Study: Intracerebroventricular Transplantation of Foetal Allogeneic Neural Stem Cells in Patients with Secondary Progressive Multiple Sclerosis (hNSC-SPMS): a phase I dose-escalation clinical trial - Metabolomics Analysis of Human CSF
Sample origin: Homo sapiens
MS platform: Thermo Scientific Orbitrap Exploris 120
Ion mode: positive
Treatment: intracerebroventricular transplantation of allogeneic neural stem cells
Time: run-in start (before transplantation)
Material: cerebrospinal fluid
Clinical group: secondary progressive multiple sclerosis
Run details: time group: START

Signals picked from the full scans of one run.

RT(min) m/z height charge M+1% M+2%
0.71 176.128 2.8e5 - - -
0.71 102.128 2.4e5 - - -
0.71 144.102 2.3e5 - - -
0.71 172.097 2.3e5 - - -
0.71 224.128 2.3e5 - - -
0.71 158.117 2.2e5 - - -
0.71 302.573 2.1e5 - - -
0.71 269.074 2.0e5 - - -
0.71 119.016 1.9e5 - - -
0.71 174.112 1.9e5 - - -
0.71 266.075 1.8e5 - - -
0.71 186.076 1.6e5 - - -
0.71 190.071 1.4e5 - - -
0.71 246.108 1.4e5 - - -
0.71 406.132 1.0e5 - - -
0.71 391.091 8.2e4 - - -
0.71 144.982 4.3e5 - - -
0.71 287.980 3.4e5 - - -
0.71 173.078 3.4e5 - - -
0.71 212.999 2.6e5 - - -
0.71 115.050 2.6e5 - - -
0.71 148.043 2.4e5 - - -
0.71 79.021 2.3e5 - - -
0.71 96.045 2.3e5 - - -
0.71 153.066 2.3e5 - - -
0.71 94.065 2.2e5 - - -
0.71 116.071 2.1e5 - - -
0.71 218.988 1.9e5 - - -
0.71 113.035 1.8e5 - - -
0.71 159.113 1.7e5 - - -
0.71 173.128 1.7e5 - - -
0.71 292.103 1.7e5 - - -
0.71 259.983 1.6e5 - - -
0.71 115.039 1.6e5 - - -
0.71 108.081 1.5e5 - - -
0.71 106.050 1.5e5 - - -
0.71 251.014 1.2e5 - - -
0.71 273.048 1.1e5 - - -
0.71 158.154 1.1e5 - - -
0.71 191.962 9.5e4 - - -
0.71 158.081 8.9e4 - - -
0.71 84.044 6.1e5 - - -
0.71 90.055 3.8e5 - - -
0.71 217.104 3.7e5 - - -
0.71 102.055 3.0e5 - - -
0.71 593.158 2.3e5 1 44 -
0.71 128.071 2.2e5 - - -
0.71 182.985 2.0e5 - - -
0.71 272.020 1.9e5 - - -
0.71 141.959 1.8e5 - - -
0.71 146.081 1.6e5 - - -
0.71 168.064 1.5e5 - - -
0.71 165.013 1.4e5 - - -
0.71 126.055 1.4e5 - - -
0.71 667.177 1.2e5 - - -
0.71 124.039 1.2e5 - - -
0.71 561.128 1.1e5 - - -
0.71 176.029 9.5e4 - - -
0.72 181.053 3.3e5 - - -
0.72 426.218 3.1e5 - - -
0.72 210.050 1.7e5 - - -
0.72 172.977 1.1e5 - - -
0.72 151.035 1.1e5 - - -
0.72 477.146 2.8e5 - - -
0.72 374.735 1.3e5 - - -
0.72 265.998 1.1e5 - - -
0.72 430.697 9.6e4 - - -
0.72 616.948 7.6e4 - - -
0.72 170.970 7.3e4 - - -
0.72 552.802 5.8e4 - - -
0.72 364.916 5.5e4 - - -
0.72 272.795 5.1e4 - - -
0.72 610.760 4.9e4 - - -
0.72 98.919 4.8e4 - - -
0.72 554.799 4.6e4 - - -
0.72 498.837 4.2e4 - - -
0.73 181.072 2.9e5 - - -
0.73 149.019 1.9e5 - - -
0.73 372.738 1.5e5 - - -
0.73 200.859 1.2e5 - - -
0.73 205.097 1.1e5 - - -
0.73 370.741 8.3e4 - - -
0.73 327.066 1.3e5 - - -
0.73 285.242 1.2e5 - - -
0.73 312.782 1.0e5 - - -
0.73 405.107 5.9e4 - - -
0.73 187.126 5.8e4 - - -
0.73 428.699 4.9e4 - - -
0.73 270.798 4.3e4 - - -
0.74 432.694 8.9e4 - - -
0.74 206.977 1.4e5 - - -
0.74 185.128 1.3e5 - - -
0.74 188.071 8.9e4 - - -
0.74 441.189 7.6e4 - - -
0.74 264.936 4.4e4 - - -
0.75 582.208 7.9e4 - - -
0.75 385.025 5.7e4 - - -
0.75 273.032 5.4e4 - - -
0.76 262.920 3.1e5 - - -
0.76 264.917 1.7e5 - - -
0.76 322.876 1.6e5 - - -
0.76 320.879 1.5e5 - - -
0.76 103.013 1.1e5 - - -
0.76 438.793 6.1e4 - - -
0.76 324.873 5.3e4 - - -
0.76 378.837 4.7e4 - - -
0.76 274.946 4.7e4 - - -
0.76 162.977 4.4e4 - - -
0.76 204.961 4.8e5 - - -
0.76 271.016 2.9e5 1 10 -
0.76 272.949 1.6e5 - - -
0.76 206.958 1.6e5 - - -
0.76 328.975 9.1e4 - - -
0.76 266.776 8.5e4 - - -
0.76 345.017 7.7e4 - - -
0.76 380.834 6.4e4 - - -
0.76 386.934 4.6e4 - - -
0.76 382.832 4.4e4 - - -
0.77 99.014 6.8e4 - - -
0.77 197.985 6.4e4 - - -
0.77 361.012 6.3e4 - - -
0.77 110.522 4.8e4 - - -
0.77 125.071 7.0e4 - - -
0.77 189.888 6.3e4 - - -
0.79 258.980 3.4e5 - - -
0.79 316.939 1.4e5 - - -
0.79 170.961 9.7e4 - - -
0.79 324.735 9.5e4 - - -
0.79 132.987 9.1e4 - - -
0.79 384.690 5.9e4 - - -
0.79 318.936 5.1e4 - - -
0.79 252.972 4.9e4 - - -
0.79 110.522 7.9e4 - - -
0.79 382.693 6.6e4 - - -
0.79 264.779 6.2e4 - - -
0.79 191.885 5.3e4 - - -
0.79 173.957 5.0e4 - - -
0.80 208.818 8.8e4 - - -
0.80 322.738 6.5e4 - - -
0.80 326.732 6.2e4 - - -
0.80 176.952 5.9e4 - - -
0.80 149.940 2.4e5 - - -
0.80 206.820 7.9e4 - - -
0.80 151.937 7.8e4 - - -
0.80 133.927 9.7e4 - - -
0.81 94.045 1.9e5 - - -
0.81 83.038 8.0e4 - - -
0.81 175.954 6.0e4 - - -
0.81 169.006 5.7e4 - - -
0.82 82.537 6.4e5 - - -
0.82 131.930 3.1e5 - - -
0.82 127.979 1.9e5 - - -
0.82 110.522 1.6e5 - - -
0.82 105.520 2.3e5 - - -
0.82 145.990 1.2e5 - - -
0.82 99.010 8.8e4 - - -
0.82 83.536 8.3e4 - - -
0.82 106.520 5.0e4 - - -
0.82 166.015 4.6e4 - - -
0.82 244.998 4.5e4 - - -
0.83 271.985 1.1e5 - - -
0.83 134.039 6.4e4 - - -
0.83 182.029 6.2e4 - - -
0.83 212.043 5.7e4 - - -
0.83 143.040 5.3e4 - - -
0.83 113.071 5.2e4 - - -
0.84 158.998 4.8e4 - - -
0.84 138.512 4.4e4 - - -
0.84 168.982 6.6e4 - - -
0.85 157.009 8.5e4 - - -
0.85 141.018 7.7e4 - - -
0.85 270.977 4.7e4 - - -
0.85 177.039 2.7e5 - - -
0.85 312.004 4.4e4 - - -
0.86 186.993 1.0e5 - - -
0.86 162.993 4.9e4 - - -
0.86 186.009 4.6e4 - - -
0.87 190.988 1.7e5 - - -
0.87 170.982 8.6e4 - - -
0.87 140.996 6.7e4 - - -
0.87 149.956 4.3e4 - - -
0.87 126.972 1.5e5 - - -
0.88 142.966 8.2e4 - - -
0.88 214.004 5.9e4 - - -
0.88 303.574 5.4e4 - - -
0.88 130.967 4.9e4 - - -
0.88 302.573 5.1e4 - - -
0.88 201.991 4.6e4 - - -
0.89 158.961 2.3e5 - - -
0.89 185.983 1.1e5 - - -
0.89 186.956 7.2e4 - - -
0.89 173.042 4.6e5 - - -
0.89 137.988 1.4e5 - - -
0.89 135.003 1.2e5 - - -
0.89 211.069 9.9e4 - - -
0.89 353.266 9.8e4 - - -
0.89 183.988 7.8e4 - - -
0.89 144.957 6.9e4 - - -
0.89 217.003 6.1e4 - - -
0.89 189.087 5.1e4 - - -
